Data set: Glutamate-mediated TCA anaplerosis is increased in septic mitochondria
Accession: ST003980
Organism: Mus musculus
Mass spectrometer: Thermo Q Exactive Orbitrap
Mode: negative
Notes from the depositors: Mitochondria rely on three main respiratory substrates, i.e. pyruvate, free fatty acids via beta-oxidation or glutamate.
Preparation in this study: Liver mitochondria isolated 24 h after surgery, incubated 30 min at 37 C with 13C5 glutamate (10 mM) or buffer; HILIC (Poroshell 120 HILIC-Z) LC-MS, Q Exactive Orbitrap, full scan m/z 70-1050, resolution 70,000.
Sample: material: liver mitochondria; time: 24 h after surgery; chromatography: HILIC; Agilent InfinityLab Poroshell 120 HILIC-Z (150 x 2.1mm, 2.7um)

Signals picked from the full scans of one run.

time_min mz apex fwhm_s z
1.40 325.126 2.2e5 4 -
1.40 115.088 2.2e5 3 -
1.40 918.327 1.9e5 8 -
1.41 189.089 3.0e6 3 1
1.41 232.095 2.1e6 4 1
1.41 131.083 5.4e5 3 -
1.41 273.121 4.5e5 3 -
1.41 298.115 3.4e5 3 -
1.41 321.131 2.7e5 3 -
1.41 178.073 2.6e5 3 -
1.41 185.094 2.0e5 4 -
1.41 174.089 1.9e5 3 -
1.42 274.142 3.9e6 3 1
1.42 205.084 1.6e6 2 -
1.42 264.110 7.2e5 3 -
1.42 201.089 4.9e5 2 -
1.42 480.185 4.4e5 3 -
1.42 296.124 2.4e5 2 -
1.42 263.126 2.2e5 3 -
1.42 706.241 2.1e5 4 -
1.42 766.261 1.9e5 4 1
1.43 246.110 1.3e6 2 -
1.43 426.163 8.3e5 2 -
1.43 192.088 5.2e5 2 -
1.43 604.211 4.7e5 3 1
1.43 339.142 3.2e5 3 -
1.43 544.190 2.8e5 2 -
1.43 605.195 2.2e5 4 1
1.44 501.195 2.6e6 2 -
1.44 517.190 1.7e6 2 -
1.44 556.166 1.2e6 2 -
1.44 430.158 1.2e6 3 -
1.44 563.185 9.0e5 3 -
1.44 503.163 7.9e5 4 -
1.44 558.217 7.2e5 2 -
1.44 516.207 2.6e5 2 -
1.46 345.118 3.1e5 14 -
1.46 340.256 2.7e5 4 -
1.46 459.137 2.5e5 12 -
1.47 342.121 2.3e6 3 -
1.47 429.126 1.5e6 5 1
1.47 388.111 1.4e6 6 -
1.47 681.209 1.3e6 3 1
1.47 430.122 4.1e5 7 -
1.47 521.173 3.6e5 5 -
1.47 413.130 3.5e5 3 -
1.47 682.750 2.9e5 11 -
1.47 398.800 2.4e5 10 -
1.47 679.042 2.3e5 4 -
1.47 689.473 2.3e5 7 -
1.48 417.126 4.0e6 7 1
1.48 76.139 3.6e6 3 -
1.48 684.198 2.1e6 5 1
1.48 71.013 2.0e6 2 -
1.48 113.930 1.4e6 3 -
1.48 431.142 1.4e6 7 -
1.48 729.229 1.2e6 6 1
1.48 170.809 1.2e6 7 -
1.48 113.024 9.2e5 4 -
1.48 82.586 9.2e5 3 -
1.48 339.280 8.2e5 3 -
1.48 342.952 7.6e5 8 -
1.48 688.457 7.0e5 3 -
1.48 469.132 6.6e5 5 -
1.48 76.251 6.5e5 3 -
1.48 678.050 6.3e5 4 -
1.48 85.280 6.0e5 3 -
1.48 114.042 5.0e5 4 -
1.48 501.220 4.7e5 7 -
1.48 339.093 3.7e5 6 -
1.48 435.092 3.1e5 7 -
1.48 457.157 2.6e5 6 -
1.48 92.327 2.4e5 3 -
1.48 128.587 2.4e5 6 -
1.48 399.116 2.3e5 5 -
1.48 101.020 2.2e5 7 -
1.49 119.034 2.4e6 4 1
1.49 464.142 5.1e5 7 -
1.49 445.121 4.1e5 9 -
1.49 87.008 3.9e5 3 -
1.49 384.116 3.6e5 7 -
1.49 171.060 3.0e5 6 -
1.49 82.697 2.8e5 4 -
1.49 759.240 2.8e5 5 -
1.49 403.482 2.7e5 7 -
1.49 101.021 2.5e5 6 -
1.49 441.126 2.4e5 9 -
1.49 321.083 2.4e5 3 -
1.50 71.013 1.4e6 5 -
1.50 117.124 4.2e5 9 -
1.50 683.703 2.4e5 5 -
1.51 179.056 2.2e6 8 -
1.51 401.117 1.7e6 15 1
1.51 85.279 1.1e6 16 -
1.51 443.141 8.1e5 8 -
1.51 401.112 6.6e5 6 -
1.51 100.285 2.8e5 14 -
1.51 92.326 2.8e5 8 -
1.52 210.061 4.3e6 2 -
1.52 221.067 3.0e6 4 1
